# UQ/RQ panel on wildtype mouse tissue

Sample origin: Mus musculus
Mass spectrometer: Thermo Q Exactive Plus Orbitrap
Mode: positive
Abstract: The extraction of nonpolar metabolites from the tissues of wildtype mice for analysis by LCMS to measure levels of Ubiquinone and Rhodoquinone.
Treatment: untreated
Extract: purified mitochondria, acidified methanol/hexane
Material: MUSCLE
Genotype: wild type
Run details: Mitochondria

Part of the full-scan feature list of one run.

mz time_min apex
639.406 9.69 1.3e4
632.640 9.69 1.2e4
766.528 9.70 4.3e4
608.388 9.70 4.2e4
796.530 9.70 2.7e4
652.413 9.70 2.7e4
753.511 9.70 1.8e4
696.439 9.70 2.7e4
854.576 9.70 2.3e4
613.343 9.70 2.2e4
740.458 9.70 2.1e4
657.370 9.70 1.6e4
713.453 9.70 1.4e4
817.471 9.70 1.3e4
733.544 9.70 1.2e4
649.439 9.70 1.6e4
746.573 9.70 1.3e4
872.719 9.70 2.1e4
759.575 9.70 1.9e4
788.508 9.70 1.8e4
832.557 9.70 1.2e4
685.393 9.71 5.1e4
870.722 9.71 2.1e4
779.585 9.71 1.6e4
912.755 9.71 1.4e4
952.773 9.71 1.2e4
807.578 9.71 3.8e4
794.568 9.71 3.7e4
784.592 9.71 1.8e4
611.716 9.71 3.4e4
926.765 9.71 3.1e4
679.688 9.71 3.1e4
778.563 9.71 2.8e4
759.586 9.71 2.1e4
777.554 9.71 2.0e4
897.734 9.71 1.6e4
693.467 9.71 1.3e4
940.775 9.71 1.3e4
871.705 9.71 1.3e4
922.554 9.71 1.3e4
731.434 9.71 1.3e4
654.690 9.71 1.2e4
752.552 9.71 4.4e4
648.672 9.71 4.1e4
761.582 9.71 4.0e4
835.606 9.71 3.5e4
690.730 9.71 2.8e4
735.576 9.71 2.8e4
763.608 9.71 2.7e4
676.680 9.71 2.6e4
700.772 9.71 2.5e4
836.596 9.71 2.4e4
814.644 9.71 2.3e4
657.699 9.71 1.8e4
898.582 9.71 1.6e4
671.661 9.71 1.3e4
645.678 9.71 1.3e4
978.791 9.71 1.3e4
656.700 9.71 1.3e4
789.639 9.72 3.7e4
647.674 9.72 3.3e4
679.695 9.72 3.1e4
614.721 9.72 2.8e4
730.575 9.72 2.5e4
812.632 9.72 2.2e4
688.733 9.72 2.2e4
606.794 9.72 2.1e4
819.600 9.72 2.0e4
638.640 9.72 1.9e4
682.688 9.72 1.8e4
937.539 9.72 1.7e4
651.685 9.72 1.6e4
605.543 9.72 1.6e4
765.638 9.72 1.6e4
698.661 9.72 1.5e4
723.655 9.72 1.4e4
692.920 9.72 1.4e4
742.683 9.72 1.3e4
622.745 9.72 5.1e4
612.717 9.72 3.8e4
624.735 9.72 2.9e4
680.688 9.72 2.8e4
658.696 9.72 2.7e4
820.598 9.72 2.2e4
783.587 9.72 2.1e4
717.676 9.72 1.8e4
726.691 9.72 1.8e4
800.612 9.72 1.8e4
618.784 9.72 1.8e4
844.703 9.72 1.7e4
646.677 9.72 1.7e4
946.552 9.72 1.6e4
909.538 9.72 1.5e4
608.785 9.72 1.4e4
900.568 9.72 1.3e4
616.804 9.72 1.2e4
714.661 9.72 1.2e4
621.751 9.72 4.5e4
623.742 9.72 4.4e4
901.752 9.72 3.2e4
689.736 9.72 3.1e4
676.690 9.72 2.9e4
630.789 9.72 2.7e4
716.669 9.72 2.4e4
811.612 9.72 2.4e4
778.581 9.72 2.3e4
677.696 9.72 2.2e4
657.987 9.72 2.2e4
787.599 9.72 2.0e4
666.661 9.72 1.9e4
780.580 9.72 1.9e4
773.442 9.72 1.9e4
880.608 9.72 1.7e4
764.644 9.72 1.6e4
728.693 9.72 1.5e4
801.625 9.72 1.5e4
916.569 9.72 1.4e4
668.654 9.72 1.4e4
627.787 9.72 1.3e4
921.732 9.72 1.3e4
613.719 9.72 3.6e4
624.747 9.72 3.0e4
625.744 9.72 2.5e4
620.761 9.72 2.4e4
649.667 9.72 2.4e4
662.721 9.72 2.3e4
636.764 9.72 2.3e4
846.607 9.72 1.8e4
617.791 9.72 1.8e4
608.773 9.72 1.7e4
705.692 9.72 1.6e4
607.778 9.72 1.6e4
928.580 9.72 1.6e4
637.765 9.72 1.5e4
701.760 9.72 1.5e4
805.603 9.72 1.3e4
908.542 9.72 1.2e4
954.792 9.73 4.9e4
691.735 9.73 2.5e4
681.692 9.73 2.4e4
635.763 9.73 1.7e4
950.575 9.73 1.7e4
665.667 9.73 1.6e4
640.724 9.73 1.6e4
929.564 9.73 1.5e4
894.700 9.73 1.5e4
695.670 9.73 1.5e4
602.778 9.73 1.5e4
652.689 9.73 1.5e4
804.593 9.73 1.4e4
734.679 9.73 1.4e4
603.785 9.73 1.4e4
773.659 9.73 1.3e4
839.672 9.73 1.3e4
732.418 9.73 1.3e4
713.651 9.73 1.3e4
755.705 9.73 1.2e4
707.676 9.73 2.1e4
815.687 9.73 1.6e4
629.787 9.73 1.6e4
725.691 9.73 1.6e4
616.789 9.73 1.5e4
667.661 9.73 1.5e4
833.606 9.73 1.4e4
694.703 9.73 1.3e4
744.673 9.73 1.3e4
711.685 9.73 1.3e4
948.566 9.73 1.7e4
745.678 9.73 1.6e4
604.786 9.73 1.6e4
665.679 9.73 1.3e4
741.672 9.73 1.3e4
852.650 9.73 2.0e4
756.701 9.73 1.5e4
730.702 9.73 1.5e4
949.548 9.73 1.4e4
710.695 9.73 1.3e4
687.736 9.73 1.2e4
766.548 9.74 1.3e4
859.694 9.74 1.4e4
760.450 9.74 1.3e4
832.597 9.74 1.2e4
811.597 9.74 1.9e4
793.560 9.75 2.3e4
872.705 9.75 2.0e4
886.772 9.75 2.4e4
870.692 9.75 2.2e4
930.778 9.75 1.7e4
914.761 9.75 1.4e4
786.602 9.75 4.5e4
955.797 9.75 3.3e4
806.444 9.75 2.5e4
804.434 9.75 2.1e4
810.595 9.75 3.8e4
783.570 9.76 2.3e4
728.559 9.76 5.1e4
724.531 9.76 1.6e4
814.681 9.76 1.3e4
730.569 9.76 2.9e4
805.439 9.76 2.1e4
